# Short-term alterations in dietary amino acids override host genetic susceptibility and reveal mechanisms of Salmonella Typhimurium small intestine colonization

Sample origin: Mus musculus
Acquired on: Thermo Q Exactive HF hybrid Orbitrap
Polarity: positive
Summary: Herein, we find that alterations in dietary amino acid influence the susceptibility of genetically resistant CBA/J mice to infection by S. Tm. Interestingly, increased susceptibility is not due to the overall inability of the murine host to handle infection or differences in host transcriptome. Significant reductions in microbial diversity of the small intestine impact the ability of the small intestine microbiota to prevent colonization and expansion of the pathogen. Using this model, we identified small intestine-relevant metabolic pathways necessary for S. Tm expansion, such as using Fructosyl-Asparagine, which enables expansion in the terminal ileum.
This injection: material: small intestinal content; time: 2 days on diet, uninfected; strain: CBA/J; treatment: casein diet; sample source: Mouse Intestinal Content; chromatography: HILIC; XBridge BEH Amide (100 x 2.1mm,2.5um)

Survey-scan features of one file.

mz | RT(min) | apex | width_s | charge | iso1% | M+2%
470.8116 | 4.77 | 4.6e5 | 1 | - | - | -
492.8162 | 4.77 | 4.4e5 | 1 | - | - | -
205.0972 | 4.77 | 2.5e6 | 1 | - | - | -
146.0925 | 4.77 | 1.2e6 | 2 | - | - | -
166.0864 | 4.77 | 7.9e5 | 3 | - | - | -
494.8114 | 4.79 | 1.0e6 | 1 | 1 | 12 | -
191.0894 | 4.80 | 1.4e6 | 2 | - | - | -
690.3374 | 4.81 | 6.8e5 | 9 | 1 | 32 | -
347.0905 | 4.81 | 3.9e5 | 6 | 1 | 16 | -
167.0897 | 4.82 | 9.9e5 | 1 | - | - | -
712.3194 | 4.82 | 7.9e5 | 7 | - | - | -
146.0924 | 4.82 | 2.8e6 | 3 | 1 | 6 | 1
332.2178 | 4.82 | 5.1e5 | 8 | - | - | -
146.0601 | 4.83 | 8.2e5 | 2 | - | - | -
103.0543 | 4.83 | 8.0e5 | 1 | - | - | -
485.2403 | 4.83 | 3.9e5 | 5 | 1 | 26 | -
463.2582 | 4.83 | 1.2e6 | 6 | 1 | 24 | -
346.2335 | 4.83 | 4.2e5 | 5 | 1 | 19 | -
373.2443 | 4.84 | 6.4e5 | 11 | 1 | 20 | -
748.4235 | 4.84 | 7.4e5 | 6 | 1 | 37 | -
128.1309 | 4.85 | 1.0e6 | 1 | - | - | -
295.1651 | 4.86 | 1.0e6 | 6 | 1 | 17 | -
159.0917 | 4.86 | 2.0e6 | 7 | - | - | -
146.0601 | 4.86 | 1.5e6 | 2 | - | - | -
302.2073 | 4.86 | 1.3e6 | 6 | 1 | 16 | -
157.0761 | 4.86 | 1.1e6 | 7 | - | - | -
405.2165 | 4.86 | 5.5e5 | 5 | 1 | 18 | -
218.0924 | 4.86 | 3.8e5 | 6 | - | - | -
209.1194 | 4.87 | 1.1e6 | 6 | - | - | -
144.0808 | 4.87 | 8.2e5 | 6 | 1 | 14 | -
492.2814 | 4.87 | 7.6e5 | 4 | - | - | -
173.1303 | 4.87 | 5.9e5 | 2 | - | - | -
132.0808 | 4.87 | 5.8e5 | 6 | - | - | -
249.0610 | 4.87 | 5.6e5 | 7 | 1 | 18 | -
413.2093 | 4.87 | 3.8e5 | 4 | - | - | -
688.4025 | 4.87 | 3.8e5 | 5 | 1 | 52 | -
324.1892 | 4.87 | 3.7e5 | 6 | 1 | 17 | -
170.0601 | 4.87 | 3.5e5 | 5 | - | - | -
431.1688 | 4.87 | 6.0e5 | 4 | 1 | 22 | -
507.2987 | 4.87 | 5.4e5 | 6 | - | - | -
243.0530 | 4.87 | 4.8e5 | 4 | - | - | -
651.2769 | 4.87 | 3.9e5 | 5 | - | - | -
385.2443 | 4.88 | 4.1e5 | 7 | - | - | -
412.2056 | 4.88 | 1.5e6 | 4 | - | - | -
130.0651 | 4.88 | 4.0e5 | 7 | - | - | -
506.2950 | 4.89 | 2.3e6 | 5 | - | - | -
288.1917 | 4.89 | 2.2e6 | 5 | 1 | 16 | -
118.0650 | 4.89 | 1.7e6 | 6 | 1 | 11 | -
310.1735 | 4.89 | 1.5e6 | 5 | 1 | 12 | -
562.2507 | 4.89 | 1.0e6 | 4 | 1 | 27 | -
127.1247 | 4.89 | 7.4e5 | 2 | - | - | -
469.1694 | 4.89 | 5.7e5 | 12 | - | - | -
447.1873 | 4.89 | 5.7e5 | 15 | - | - | -
528.3504 | 4.89 | 3.9e5 | 6 | 1 | 24 | -
358.1607 | 4.89 | 2.0e6 | 6 | 1 | 18 | -
380.1426 | 4.89 | 1.4e6 | 5 | 1 | 18 | -
230.0979 | 4.89 | 6.2e5 | 6 | 1 | 18 | -
131.0492 | 4.90 | 1.1e6 | 3 | - | - | -
91.0545 | 4.90 | 6.2e5 | 7 | 1 | 9 | -
617.2717 | 4.90 | 4.5e5 | 4 | - | - | -
523.2399 | 4.91 | 8.2e5 | 4 | - | - | -
175.1399 | 4.91 | 2.2e6 | 6 | 1 | 5 | -
149.0598 | 4.91 | 8.5e5 | 6 | 1 | 13 | -
366.1659 | 4.91 | 3.3e5 | 4 | 1 | 23 | -
681.3777 | 4.91 | 3.3e5 | 7 | - | - | -
173.1303 | 4.92 | 1.4e6 | 4 | - | - | -
107.0491 | 4.92 | 6.4e5 | 6 | - | - | -
235.1189 | 4.92 | 3.3e5 | 9 | - | - | -
215.1391 | 4.92 | 4.5e5 | 7 | 1 | 15 | -
127.1247 | 4.93 | 1.2e6 | 5 | - | - | -
146.1176 | 4.94 | 1.3e6 | 4 | - | - | -
524.2538 | 4.94 | 6.3e5 | 6 | - | - | -
481.2577 | 4.94 | 5.7e5 | 5 | - | - | -
74.0964 | 4.94 | 3.6e6 | 5 | - | - | -
239.1366 | 4.94 | 5.1e5 | 5 | 1 | 14 | -
166.0823 | 4.95 | 5.7e5 | 6 | - | - | -
546.2358 | 4.95 | 3.7e5 | 4 | 1 | 30 | -
86.0969 | 4.95 | 1.6e6 | 1 | - | - | -
607.3813 | 4.96 | 3.0e6 | 6 | 1 | 35 | 7
146.1176 | 4.96 | 1.5e6 | 1 | - | - | -
210.0502 | 4.96 | 3.6e5 | 7 | - | - | -
629.3632 | 4.96 | 3.4e5 | 5 | 1 | 32 | -
451.2526 | 4.96 | 3.5e5 | 9 | - | - | -
74.0964 | 4.97 | 3.5e6 | 3 | - | - | -
162.0761 | 4.97 | 4.9e5 | 9 | - | - | -
429.2707 | 5.00 | 6.8e5 | 12 | 1 | 25 | -
104.1071 | 5.02 | 7.6e5 | 4 | - | - | -
679.3830 | 5.03 | 1.6e6 | 6 | 1 | 39 | 6
164.1282 | 5.03 | 9.4e5 | 6 | 1 | 8 | -
320.1637 | 5.03 | 3.3e5 | 5 | 1 | 18 | -
285.1207 | 5.04 | 8.1e5 | 8 | - | - | -
793.4510 | 5.04 | 6.1e5 | 4 | 1 | 44 | -
381.2106 | 5.04 | 7.6e5 | 5 | - | - | -
133.0989 | 5.04 | 5.2e5 | 6 | - | - | -
647.3933 | 5.04 | 4.6e5 | 7 | 1 | 43 | -
359.2286 | 5.05 | 2.0e6 | 5 | 1 | 19 | -
513.2377 | 5.05 | 5.8e5 | 4 | 1 | 26 | -
534.2957 | 5.05 | 6.1e5 | 5 | 1 | 24 | -
794.4825 | 5.05 | 5.7e5 | 5 | 1 | 39 | -
663.3882 | 5.06 | 1.1e6 | 6 | 1 | 36 | -
